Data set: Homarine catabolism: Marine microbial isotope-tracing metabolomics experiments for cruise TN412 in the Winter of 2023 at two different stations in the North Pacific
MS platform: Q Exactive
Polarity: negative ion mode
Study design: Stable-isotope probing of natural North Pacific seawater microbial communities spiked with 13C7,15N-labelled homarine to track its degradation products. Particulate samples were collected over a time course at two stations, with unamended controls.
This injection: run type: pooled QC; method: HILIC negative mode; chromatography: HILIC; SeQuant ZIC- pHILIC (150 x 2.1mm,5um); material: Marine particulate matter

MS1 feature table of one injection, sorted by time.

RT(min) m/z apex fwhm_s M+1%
4.42 94.040 1.1e5 34 -
4.42 125.071 7.6e4 25 -
4.42 159.030 6.9e4 25 -
4.42 132.019 6.0e4 21 -
4.42 197.083 5.7e4 15 -
4.42 124.059 5.6e4 16 -
4.43 112.039 5.7e4 28 -
4.45 61.036 7.7e4 39 -
4.46 377.983 6.0e4 64 -
4.48 129.055 5.7e4 8 -
4.49 293.176 4.6e4 17 -
4.52 82.953 3.9e5 16 -
4.52 84.950 1.6e5 11 -
4.52 61.998 1.0e5 71 -
4.54 171.138 6.3e4 35 -
4.57 473.283 6.2e4 12 -
4.57 189.089 6.0e4 28 -
4.58 665.780 4.8e4 39 -
4.58 71.013 4.4e4 27 -
4.60 61.027 6.8e4 37 -
4.60 229.935 4.4e4 25 -
4.61 122.024 1.3e5 39 -
4.61 293.176 5.1e4 23 -
4.61 151.050 4.5e4 18 -
4.63 83.043 6.1e4 35 -
4.67 93.033 3.4e5 20 -
4.67 250.037 4.5e4 8 -
4.69 155.001 7.1e4 17 -
4.71 134.046 1.1e5 6 -
4.71 241.084 5.9e4 6 -
4.71 123.970 4.4e4 27 -
4.72 632.793 5.1e4 17 -
4.72 171.138 4.8e4 13 -
4.77 100.003 4.6e4 15 -
4.78 87.008 1.1e5 16 -
4.78 337.906 4.5e4 30 -
4.80 61.004 6.1e4 22 -
4.80 199.170 4.5e4 21 -
4.81 61.017 3.4e5 12 -
4.81 127.050 1.0e5 27 -
4.81 94.004 1.0e5 13 -
4.81 178.073 6.5e4 15 -
4.81 218.105 6.4e4 34 -
4.81 66.017 5.6e4 8 -
4.81 176.093 4.8e4 28 -
4.81 154.061 4.6e4 9 -
4.81 107.060 4.6e4 14 -
4.86 138.940 4.6e4 8 -
4.86 219.175 4.5e4 6 -
4.86 211.912 4.4e4 12 -
4.87 184.007 5.4e4 13 -
4.89 61.017 1.8e5 20 -
4.91 103.039 1.3e5 38 -
4.91 124.001 4.4e4 32 -
4.92 80.964 3.3e5 93 -
4.92 76.987 1.9e5 7 -
4.92 61.027 7.7e4 13 -
4.92 170.996 6.2e4 42 -
4.92 224.094 5.4e4 7 -
4.92 255.100 5.0e4 18 -
4.92 129.055 4.6e4 17 -
4.92 217.084 4.5e4 6 -
4.94 134.046 4.6e5 9 -
4.94 171.138 6.2e4 32 -
4.94 99.055 5.5e4 41 -
4.94 165.041 4.4e4 4 -
4.95 134.071 3.1e5 10 -
4.95 119.060 2.1e5 17 -
4.95 155.035 7.0e4 8 -
4.95 112.039 6.2e4 19 -
4.95 178.073 6.1e4 8 -
4.95 96.044 5.5e4 11 -
4.95 187.098 4.6e4 11 -
4.95 473.282 4.4e4 11 -
4.97 147.056 5.9e4 9 -
4.97 149.071 4.8e4 18 -
4.97 251.105 4.5e4 7 -
4.98 76.969 3.3e5 69 -
4.98 250.037 5.3e4 16 -
4.98 132.039 4.9e4 14 -
5.00 158.035 5.4e4 9 -
5.03 61.027 7.6e4 11 -
5.03 266.090 6.2e4 22 -
5.03 92.026 5.3e4 19 -
5.03 148.070 5.3e4 15 -
5.03 312.915 4.9e4 6 -
5.03 119.043 4.8e4 23 -
5.03 160.070 4.6e4 23 -
5.06 101.980 5.8e4 13 -
5.07 239.140 6.0e4 61 -
5.09 240.100 4.5e4 16 -
5.10 93.033 3.5e5 20 -
5.10 140.046 8.3e4 15 -
5.12 256.236 1.1e5 45 -
5.12 166.062 8.8e4 57 -
5.12 119.035 7.7e4 12 -
5.12 189.089 6.4e4 40 -
5.12 158.035 5.1e4 6 -
5.12 124.059 4.8e4 25 -
5.12 164.065 4.8e4 25 -
5.13 115.039 1.2e5 24 -
5.13 100.003 5.5e4 11 -
5.13 123.030 4.6e4 7 -
5.15 223.074 4.8e4 20 -
5.16 135.043 7.7e4 34 -
5.18 83.043 5.9e4 35 -
5.23 61.001 3.2e5 29 -
5.23 61.017 2.0e5 6 -
5.26 100.003 5.4e4 28 -
5.26 665.780 4.7e4 16 -
5.29 473.283 5.0e4 15 -
5.30 74.990 8.1e4 11 -
5.30 559.815 5.7e4 7 -
5.30 97.003 5.3e4 14 -
5.30 377.983 5.2e4 17 -
5.30 178.026 4.8e4 19 -
5.32 144.056 4.8e5 8 -
5.32 172.062 4.7e5 7 -
5.32 177.078 4.7e5 12 10
5.32 162.067 4.6e5 15 -
5.32 173.083 4.3e5 8 -
5.32 189.078 4.3e5 7 -
5.32 108.056 4.0e5 15 -
5.32 198.078 3.8e5 6 -
5.32 138.066 3.6e5 28 -
5.32 149.046 3.3e5 15 -
5.32 200.094 3.3e5 6 -
5.32 119.024 3.3e5 5 -
5.32 116.024 3.1e5 9 -
5.32 121.040 3.0e5 16 -
5.32 185.083 2.9e5 5 -
5.32 161.083 2.8e5 13 -
5.32 202.073 2.8e5 7 -
5.32 213.089 2.7e5 6 -
5.32 160.051 2.7e5 7 -
5.32 174.078 2.7e5 10 -
5.32 187.062 2.6e5 7 -
5.32 210.078 2.5e5 6 -
5.32 89.013 2.5e5 6 -
5.32 161.046 2.5e5 8 -
5.32 162.078 2.5e5 15 -
5.32 184.062 2.3e5 6 -
5.32 174.067 2.3e5 7 -
5.32 165.077 2.3e5 7 -
5.32 158.046 2.3e5 7 -
5.32 216.089 2.3e5 8 -
5.32 190.073 2.2e5 14 -
5.32 225.089 2.1e5 8 -
5.32 215.105 2.1e5 6 -
5.32 158.072 2.0e5 6 -
5.32 188.094 2.0e5 7 -
5.32 237.089 2.0e5 4 -
5.32 115.029 2.0e5 5 -
5.32 201.078 2.0e5 6 -
5.32 160.062 2.0e5 17 -
5.32 204.089 1.9e5 6 -
5.32 156.056 1.9e5 8 -
5.32 228.089 1.8e5 5 -
5.32 117.020 1.8e5 5 -
5.32 169.051 1.7e5 6 -
5.32 188.057 1.7e5 6 -
5.32 196.062 1.7e5 6 -
5.32 146.035 1.7e5 18 -
5.32 183.067 1.7e5 11 -
5.32 155.036 1.6e5 6 -
5.32 148.062 1.6e5 12 -
5.32 173.046 1.6e5 8 -
5.32 164.082 1.6e5 10 -
5.32 227.105 1.6e5 5 -
5.32 164.046 1.6e5 5 -
5.32 178.062 1.6e5 5 -
5.32 125.035 1.5e5 28 -
5.32 142.040 1.5e5 8 -
5.32 255.100 1.4e5 5 -
5.32 218.105 1.4e5 5 -
5.32 203.093 1.4e5 7 -
5.32 211.073 1.4e5 6 -
5.32 147.056 1.4e5 7 -
5.32 191.093 1.4e5 9 -
5.32 122.071 1.4e5 27 -
5.32 230.105 1.3e5 19 -
5.32 176.082 1.3e5 9 -
5.32 239.105 1.3e5 5 -
5.32 182.047 1.3e5 5 -
5.32 223.074 1.3e5 3 -
5.32 257.116 1.3e5 7 -
5.32 199.073 1.2e5 5 -
5.32 95.060 1.2e5 39 -
5.32 243.100 1.2e5 6 -
5.32 151.050 1.2e5 5 -
5.32 200.057 1.2e5 5 -
5.32 242.105 1.2e5 5 -
5.32 151.062 1.2e5 6 -
5.32 139.050 1.2e5 6 -
5.32 100.039 1.2e5 44 -
5.32 179.057 1.1e5 5 -
5.32 143.035 1.1e5 5 -
5.32 117.045 1.1e5 17 -
5.32 149.082 1.1e5 28 -
5.32 251.105 1.1e5 6 -
